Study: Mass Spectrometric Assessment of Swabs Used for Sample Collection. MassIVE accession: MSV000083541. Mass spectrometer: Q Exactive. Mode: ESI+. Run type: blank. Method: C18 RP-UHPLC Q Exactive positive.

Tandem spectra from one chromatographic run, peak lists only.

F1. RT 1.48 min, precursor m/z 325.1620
70.0656 = 4 / 182.2069 = 4 / 194.8506 = 3 / 210.9695 = 13 / 252.9779 = 6 / 262.1353 = 3 / 307.1516 = 6 / 325.1628 = 100

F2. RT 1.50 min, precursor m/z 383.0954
63.9821 = 4 / 95.0221 = 4 / 221.0791 = 4 / 243.0169 = 5 / 303.3766 = 4 / 383.0941 = 100

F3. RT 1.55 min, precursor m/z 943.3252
98.8521 = 6 / 139.0394 = 6 / 161.1562 = 6 / 275.0730 = 45 / 293.0828 = 64 / 337.0733 = 43 / 379.0850 = 100 / 391.0851 = 16 / 499.1260 = 54 / 513.5066 = 7 / 533.2324 = 8 / 910.3928 = 8

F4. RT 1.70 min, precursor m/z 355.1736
181.0500 = 23 / 250.0820 = 14 / 323.1099 = 7 / 331.7986 = 6 / 355.1740 = 100

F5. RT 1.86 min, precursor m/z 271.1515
67.0598 = 2 / 84.9599 = 12 / 151.0394 = 4 / 163.0397 = 2 / 181.9039 = 2 / 203.9857 = 3 / 204.9839 = 10 / 211.0758 = 3 / 227.9991 = 4 / 249.0365 = 4 / 253.1060 = 4 / 271.1510 = 100

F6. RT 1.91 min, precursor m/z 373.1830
132.0162 = 4 / 147.0421 = 30 / 163.0397 = 5 / 163.8873 = 4 / 268.9018 = 4 / 321.9136 = 5 / 373.1837 = 100

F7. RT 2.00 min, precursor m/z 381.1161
51.9587 = 3 / 85.0288 = 4 / 104.8474 = 4 / 139.0738 = 5 / 228.8213 = 5 / 261.0440 = 5 / 301.0733 = 5 / 323.0222 = 5 / 381.1134 = 100

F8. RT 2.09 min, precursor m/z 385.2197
51.9639 = 2 / 55.9023 = 2 / 73.1003 = 2 / 167.0706 = 5 / 242.0948 = 2 / 249.1128 = 5 / 367.1716 = 3 / 367.2121 = 4 / 385.2209 = 100

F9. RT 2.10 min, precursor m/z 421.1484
149.0600 = 3 / 167.0704 = 19 / 205.0859 = 3 / 219.0654 = 100 / 220.0682 = 3 / 243.0542 = 10 / 249.0752 = 12 / 403.1423 = 3

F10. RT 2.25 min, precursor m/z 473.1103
194.9734 = 3 / 208.9897 = 8 / 237.0211 = 4 / 239.0004 = 5 / 255.0316 = 100 / 256.0354 = 6 / 310.0497 = 13 / 311.0574 = 99 / 312.0602 = 9 / 329.0690 = 10

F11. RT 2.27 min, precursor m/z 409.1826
184.0724 = 1 / 203.0518 = 1 / 391.1944 = 13 / 392.1961 = 1 / 409.1826 = 100

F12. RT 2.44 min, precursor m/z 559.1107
132.9583 = 7 / 172.9893 = 13 / 174.9694 = 12 / 181.0860 = 100 / 198.9686 = 21 / 200.9847 = 21 / 216.9792 = 7 / 240.9784 = 7 / 258.9903 = 19 / 271.0260 = 87 / 276.9998 = 40 / 295.0259 = 30 / 311.0578 = 14 / 313.0364 = 77 / 325.0378 = 6 / 337.0358 = 20 / 349.0378 = 6 / 355.0476 = 18

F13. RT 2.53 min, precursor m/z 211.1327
71.0495 = 21 / 81.0700 = 15 / 93.0699 = 22 / 95.0856 = 23 / 99.0441 = 78 / 105.0702 = 15 / 107.0857 = 18 / 109.0649 = 29 / 123.0806 = 36 / 125.0598 = 19 / 133.1012 = 33 / 135.0805 = 29 / 151.1119 = 31 / 153.0912 = 31 / 175.1116 = 22 / 182.0701 = 29 / 193.1219 = 33 / 211.1306 = 100

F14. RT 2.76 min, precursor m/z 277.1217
107.0492 = 3 / 109.0647 = 2 / 151.0394 = 2 / 189.1281 = 2 / 190.1304 = 3 / 191.1071 = 2 / 231.1174 = 10 / 235.0758 = 3 / 236.0823 = 4 / 244.0879 = 2 / 249.0910 = 21 / 249.1276 = 8 / 259.1126 = 21 / 259.1700 = 2 / 260.1171 = 2 / 262.0980 = 9 / 263.1055 = 2 / 277.1247 = 100

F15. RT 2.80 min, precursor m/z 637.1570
107.0493 = 4 / 159.0806 = 6 / 167.0703 = 12 / 181.0494 = 13 / 187.0756 = 18 / 219.1011 = 13 / 231.1032 = 4 / 249.1121 = 100 / 249.1367 = 5 / 250.1164 = 11 / 360.0281 = 4 / 445.0934 = 6 / 457.0959 = 7 / 461.0906 = 7 / 465.0822 = 12 / 491.0994 = 4 / 493.1173 = 32 / 494.1190 = 4

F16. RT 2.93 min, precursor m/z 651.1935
81.0337 = 4 / 223.0415 = 21 / 241.0522 = 100 / 242.0557 = 8 / 283.0626 = 85 / 284.0646 = 8 / 325.0712 = 6 / 342.0767 = 4 / 343.0838 = 10 / 445.1150 = 8 / 505.1351 = 10

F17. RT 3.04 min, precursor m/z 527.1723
167.0700 = 4 / 181.0490 = 4 / 181.0860 = 29 / 184.0725 = 5 / 185.0488 = 5 / 203.0587 = 4 / 207.0649 = 3 / 229.0745 = 22 / 243.0907 = 3 / 247.0858 = 11 / 265.1102 = 3 / 283.1214 = 100 / 299.0938 = 12 / 301.1321 = 92 / 527.1744 = 10

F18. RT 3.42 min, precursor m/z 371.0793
105.0335 = 28 / 105.0699 = 5 / 150.9842 = 46 / 176.9998 = 6 / 179.0012 = 9 / 182.9740 = 5 / 194.9738 = 9 / 195.0103 = 4 / 197.0122 = 46 / 212.9846 = 34 / 215.0228 = 14 / 220.9897 = 19 / 239.0002 = 46 / 265.0157 = 65 / 267.0540 = 18 / 283.0262 = 100 / 284.0292 = 7 / 371.0803 = 14

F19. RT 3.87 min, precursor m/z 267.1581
71.0494 = 11 / 81.0700 = 12 / 93.0700 = 12 / 95.0491 = 12 / 95.0854 = 11 / 97.0647 = 11 / 99.0438 = 15 / 107.0856 = 12 / 109.0646 = 10 / 121.1012 = 10 / 123.0803 = 10 / 137.0960 = 10 / 149.0961 = 10 / 163.1116 = 10 / 181.1220 = 10 / 209.1173 = 24 / 249.1479 = 22 / 267.1564 = 100

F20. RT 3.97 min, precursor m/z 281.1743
71.0494 = 42 / 81.0702 = 14 / 93.0699 = 14 / 99.0806 = 13 / 109.0649 = 15 / 127.1118 = 100 / 131.0855 = 14 / 133.1011 = 13 / 135.0806 = 16 / 137.0960 = 12 / 149.0961 = 12 / 155.1066 = 63 / 159.0805 = 25 / 177.0911 = 43 / 195.1013 = 33 / 245.1538 = 39 / 263.1642 = 22 / 281.1727 = 59

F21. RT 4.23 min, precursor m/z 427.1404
59.0496 = 7 / 105.0335 = 12 / 130.9790 = 40 / 146.9735 = 4 / 148.9896 = 23 / 150.9841 = 23 / 182.9739 = 9 / 191.0153 = 5 / 194.9735 = 4 / 200.9845 = 5 / 205.0157 = 4 / 209.0260 = 10 / 212.9845 = 12 / 235.0052 = 34 / 253.0157 = 57 / 293.0466 = 28 / 311.0573 = 100 / 312.0604 = 7

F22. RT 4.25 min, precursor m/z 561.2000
81.0336 = 4 / 83.0493 = 4 / 179.0013 = 9 / 197.0120 = 53 / 215.0226 = 19 / 295.0850 = 49 / 313.0953 = 11 / 323.0800 = 100 / 324.0834 = 8 / 341.0904 = 8

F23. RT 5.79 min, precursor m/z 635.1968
105.0336 = 83 / 106.0369 = 4 / 149.0599 = 100 / 150.0631 = 5 / 150.9842 = 15 / 194.9742 = 3 / 212.9846 = 14 / 220.9898 = 11 / 239.0003 = 25 / 265.0157 = 31 / 283.0262 = 51 / 284.0291 = 3 / 325.0159 = 18 / 343.0269 = 11 / 369.0425 = 15 / 387.0530 = 15 / 555.2406 = 5 / 635.1970 = 4

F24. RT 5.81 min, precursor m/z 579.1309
81.0337 = 4 / 105.0335 = 28 / 105.0699 = 5 / 150.9842 = 49 / 176.9998 = 6 / 182.9740 = 5 / 194.9739 = 9 / 195.0103 = 5 / 212.9846 = 38 / 220.9897 = 18 / 239.0003 = 47 / 265.0157 = 64 / 266.0187 = 4 / 283.0262 = 100 / 284.0290 = 7 / 306.0421 = 3

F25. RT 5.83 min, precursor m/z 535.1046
105.0336 = 39 / 149.0599 = 100 / 150.0632 = 4 / 150.9842 = 13 / 212.9846 = 9 / 220.9896 = 5 / 239.0003 = 14 / 265.0156 = 19 / 283.0262 = 34 / 343.0269 = 8 / 491.0790 = 4

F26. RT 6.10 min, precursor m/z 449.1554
71.0857 = 3 / 189.0365 = 5 / 203.0520 = 5 / 283.1145 = 5 / 381.0829 = 6 / 383.0982 = 17 / 403.1240 = 35 / 408.1327 = 7 / 421.1346 = 45 / 422.1381 = 6 / 426.1400 = 100 / 427.1428 = 11 / 444.1506 = 22

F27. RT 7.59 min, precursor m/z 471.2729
57.0705 = 8 / 59.0494 = 7 / 75.0732 = 7 / 87.0441 = 8 / 89.0598 = 10 / 95.0859 = 9 / 151.8063 = 7 / 471.2706 = 100

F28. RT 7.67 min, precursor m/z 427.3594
57.0704 = 79 / 69.0700 = 53 / 71.0858 = 88 / 81.0702 = 85 / 85.1013 = 59 / 89.0597 = 100 / 95.0856 = 85 / 97.1013 = 43 / 101.9751 = 40 / 109.1014 = 57 / 133.0859 = 46 / 149.1326 = 38 / 191.1066 = 63 / 334.0719 = 42 / 409.3475 = 48

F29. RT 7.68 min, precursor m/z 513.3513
71.0858 = 88 / 93.9853 = 45 / 95.0994 = 42 / 155.1056 = 47 / 290.7000 = 53 / 397.2701 = 100 / 480.9570 = 50

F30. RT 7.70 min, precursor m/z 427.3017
57.0705 = 13 / 69.0701 = 12 / 71.0858 = 8 / 81.0700 = 6 / 85.1012 = 6 / 89.0600 = 7 / 92.9754 = 6 / 95.0854 = 6 / 107.0854 = 6 / 109.1014 = 8 / 185.1326 = 6 / 199.1487 = 6 / 427.3038 = 100

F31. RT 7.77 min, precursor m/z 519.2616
89.0596 = 9 / 150.0921 = 5 / 203.1924 = 6 / 494.0656 = 7 / 519.2622 = 100

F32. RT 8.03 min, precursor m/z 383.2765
57.0705 = 2 / 71.0858 = 2 / 95.0855 = 1 / 129.0478 = 2 / 230.0349 = 2 / 284.7430 = 1 / 383.2768 = 100

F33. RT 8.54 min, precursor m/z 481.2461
57.0703 = 7 / 75.9304 = 5 / 85.1013 = 8 / 89.0600 = 7 / 187.0368 = 8 / 199.1699 = 5 / 333.9228 = 6 / 336.9184 = 5 / 396.8737 = 6 / 425.1894 = 6 / 481.2487 = 100
